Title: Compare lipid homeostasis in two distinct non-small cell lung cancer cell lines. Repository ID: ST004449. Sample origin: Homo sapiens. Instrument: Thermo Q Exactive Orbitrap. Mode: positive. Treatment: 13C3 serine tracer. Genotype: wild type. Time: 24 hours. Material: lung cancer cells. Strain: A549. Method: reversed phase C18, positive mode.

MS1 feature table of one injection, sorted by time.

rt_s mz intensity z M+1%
877 433.0041 1.9e5 - -
877 411.3462 1.9e5 - -
878 822.6730 1.1e6 1 65
878 899.6622 4.4e5 - -
878 950.6349 4.3e5 1 61
878 344.9841 3.1e5 - -
878 303.2165 2.9e5 - -
878 696.6245 2.7e5 1 66
878 974.6812 2.7e5 - -
878 948.2818 2.5e5 - -
878 703.5525 2.1e5 - -
878 922.7065 1.9e5 1 90
879 339.2888 1.3e6 1 25
879 623.5601 5.2e5 1 49
879 626.6352 4.4e5 1 44
879 676.6598 4.3e5 1 45
879 727.5448 3.9e5 - -
879 698.6326 3.1e5 - -
879 658.6401 2.8e5 - -
879 569.4208 2.0e5 - -
880 661.5158 7.6e5 1 40
880 624.6289 3.2e5 - -
880 656.6342 2.6e5 - -
880 625.6322 2.2e5 - -
881 892.6764 2.8e6 1 52
881 1870.5038 3.6e5 - -
881 1517.4228 2.9e5 1 106
881 677.5476 2.3e5 - -
881 655.5660 2.1e5 - -
881 740.6753 7.9e5 1 53
881 670.6586 2.6e5 - -
882 854.6552 2.1e6 1 43
882 852.6467 1.6e6 1 68
882 876.6363 6.2e5 1 35
882 874.6261 4.9e5 1 64
882 859.7287 4.9e5 1 47
882 844.7315 4.3e5 - -
883 947.9119 2.2e6 1 67
883 851.6988 1.1e6 1 54
883 531.4613 2.3e5 - -
883 911.6608 1.9e5 - -
884 649.6320 2.3e6 - -
884 688.6205 2.1e6 - -
884 689.6246 1.8e6 - -
884 668.6480 1.1e6 1 42
884 666.6379 5.0e5 - -
884 845.7369 3.8e5 - -
884 667.6453 3.6e5 - -
884 745.6315 3.2e5 - -
884 706.6013 3.2e5 - -
884 898.6160 2.5e5 - -
884 678.6665 1.9e5 - -
885 878.7048 1.7e6 1 59
885 1026.9293 8.8e5 1 65
885 838.7159 7.9e5 - -
885 1040.9701 7.7e5 1 62
885 840.7181 7.5e5 - -
885 856.7231 6.0e5 1 69
885 907.8053 2.1e5 - -
886 989.8625 2.0e6 1 64
886 674.6315 4.7e5 1 38
887 660.6145 1.9e6 1 45
887 944.7107 5.7e5 1 72
887 878.6623 5.1e5 1 56
887 877.6626 1.9e5 - -
887 900.6446 1.9e5 - -
888 620.6247 1.4e6 1 40
888 618.6181 1.3e6 1 58
888 638.6354 5.6e5 1 45
888 636.6285 5.3e5 1 64
888 658.6110 1.2e6 1 50
888 666.6031 9.8e5 1 60
888 918.6932 7.7e5 1 59
889 896.7104 2.4e6 1 56
889 671.5570 1.1e6 1 48
890 894.6944 1.7e6 1 54
890 631.5655 4.4e5 1 51
890 916.6766 4.4e5 1 59
890 975.8032 3.4e5 1 62
890 979.8178 2.0e5 1 77
891 808.7390 1.0e6 1 58
891 973.7963 7.8e5 - -
891 978.7521 4.0e5 1 62
891 649.5936 2.0e5 1 66
892 689.5843 1.1e6 1 46
893 646.6402 3.4e5 1 46
893 664.6513 2.5e5 - -
893 716.6172 2.1e5 - -
894 385.3462 4.0e5 1 28
894 644.6332 2.5e5 1 63
894 810.7488 2.3e5 - -
894 721.5738 2.0e5 - -
895 367.3355 6.1e5 1 28
895 942.6932 5.5e5 1 57
895 974.7993 5.3e5 - -
895 849.8542 3.1e5 - -
895 816.6483 2.6e5 1 68
895 980.7596 2.0e5 - -
895 920.7109 2.1e6 1 55
895 1246.1638 6.8e5 1 80
